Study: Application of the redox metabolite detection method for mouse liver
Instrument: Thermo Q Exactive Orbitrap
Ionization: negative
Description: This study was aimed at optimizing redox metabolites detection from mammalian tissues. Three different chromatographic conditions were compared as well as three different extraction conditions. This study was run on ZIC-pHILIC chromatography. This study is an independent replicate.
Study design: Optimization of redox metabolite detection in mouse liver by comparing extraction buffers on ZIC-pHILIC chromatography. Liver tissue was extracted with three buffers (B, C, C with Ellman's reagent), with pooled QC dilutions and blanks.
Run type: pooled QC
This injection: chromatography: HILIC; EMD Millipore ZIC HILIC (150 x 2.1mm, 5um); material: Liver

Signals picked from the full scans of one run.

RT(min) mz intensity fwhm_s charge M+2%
9.04 436.025 2.9e4 11 - -
9.04 337.206 2.3e4 4 - -
9.04 438.024 2.2e4 4 - -
9.04 543.061 2.1e4 4 - -
9.04 309.280 2.0e4 6 - -
9.04 557.144 1.7e4 9 - -
9.07 84.009 8.3e4 714 - -
9.07 92.022 7.5e4 424 - -
9.07 393.014 5.5e4 7 - -
9.07 137.025 4.9e4 10 - -
9.07 514.019 4.9e4 15 - -
9.07 603.084 4.8e4 15 - -
9.07 192.024 4.7e4 21 - -
9.07 385.063 4.3e4 17 - -
9.07 125.024 4.2e4 26 - -
9.07 396.007 3.6e4 4 - -
9.07 225.186 2.9e4 14 - -
9.07 283.256 2.9e4 4 - -
9.07 464.992 2.8e4 3 - -
9.07 116.072 2.7e4 12 - -
9.07 572.055 2.4e4 6 - -
9.07 233.191 2.3e4 4 - -
9.07 506.040 1.9e4 4 - -
9.09 498.041 2.7e4 7 - -
9.09 362.050 2.0e4 7 - -
9.09 178.032 9.2e4 21 - -
9.09 523.091 8.4e4 13 1 -
9.09 437.021 7.4e4 13 - -
9.09 406.009 7.3e4 7 - -
9.09 112.988 6.9e4 32 - -
9.09 234.992 6.3e4 19 - -
9.09 487.201 6.2e4 15 - -
9.09 350.050 5.5e4 4 - -
9.09 463.001 4.7e4 12 - -
9.09 150.002 4.5e4 6 - -
9.09 251.018 4.0e4 4 - -
9.09 242.221 3.8e4 6 - -
9.09 457.090 3.8e4 14 - -
9.09 221.182 3.6e4 7 - -
9.09 266.151 3.2e4 4 - -
9.09 357.028 2.8e4 12 - -
9.09 521.080 2.7e4 4 - -
9.09 667.034 2.7e4 17 - -
9.09 316.035 2.7e4 6 - -
9.09 447.024 2.1e4 12 - -
9.09 470.022 2.0e4 9 - -
9.09 396.021 1.9e4 13 - -
9.09 335.095 1.8e4 4 - -
9.09 365.080 1.7e4 9 - -
9.09 442.184 1.7e4 15 - -
9.12 175.003 6.5e4 7 - -
9.12 499.052 5.0e4 9 - -
9.12 218.010 3.4e4 12 - -
9.12 324.018 3.3e4 11 - -
9.12 661.018 3.3e4 4 - -
9.12 375.015 3.2e4 4 - -
9.12 249.171 3.2e4 8 - -
9.12 468.010 1.8e4 6 - -
9.12 542.017 1.8e4 4 - -
9.12 353.096 1.7e4 3 - -
9.14 418.001 9.7e4 15 - -
9.14 79.957 7.9e4 8 - -
9.14 570.999 6.7e4 6 - -
9.14 543.016 5.3e4 8 - -
9.14 105.936 5.0e4 91 - -
9.14 175.086 4.6e4 12 - -
9.14 625.069 4.0e4 5 1 -
9.14 411.984 3.7e4 10 - -
9.14 241.145 3.6e4 24 - -
9.14 375.003 3.5e4 4 - -
9.14 337.996 3.4e4 11 - -
9.14 97.030 2.9e4 17 - -
9.14 640.052 2.9e4 9 - -
9.14 302.044 2.9e4 12 - -
9.14 125.097 2.5e4 26 - -
9.14 441.052 2.4e4 7 - -
9.14 668.032 2.4e4 4 - -
9.14 610.000 2.4e4 9 - -
9.14 240.059 2.0e4 5 - -
9.14 285.998 1.9e4 9 - -
9.14 624.070 1.9e4 4 - -
9.14 269.028 1.8e4 3 - -
9.14 523.030 1.8e4 6 - -
9.14 270.252 1.8e4 8 - -
9.14 479.072 1.7e4 11 - -
9.14 355.980 1.6e4 6 - -
9.17 169.992 8.7e4 6 - -
9.17 86.000 8.0e4 8 - -
9.17 426.938 6.8e4 6 - -
9.17 229.977 6.6e4 8 - -
9.17 521.035 5.5e4 12 - -
9.17 146.025 5.1e4 65 - -
9.17 286.978 4.1e4 14 - -
9.17 196.054 3.6e4 17 - -
9.17 109.041 3.5e4 39 - -
9.17 319.048 3.2e4 3 - -
9.17 105.056 2.8e4 8 - -
9.17 838.140 2.4e4 9 - -
9.17 458.082 2.3e4 7 - -
9.17 390.960 1.8e4 5 - -
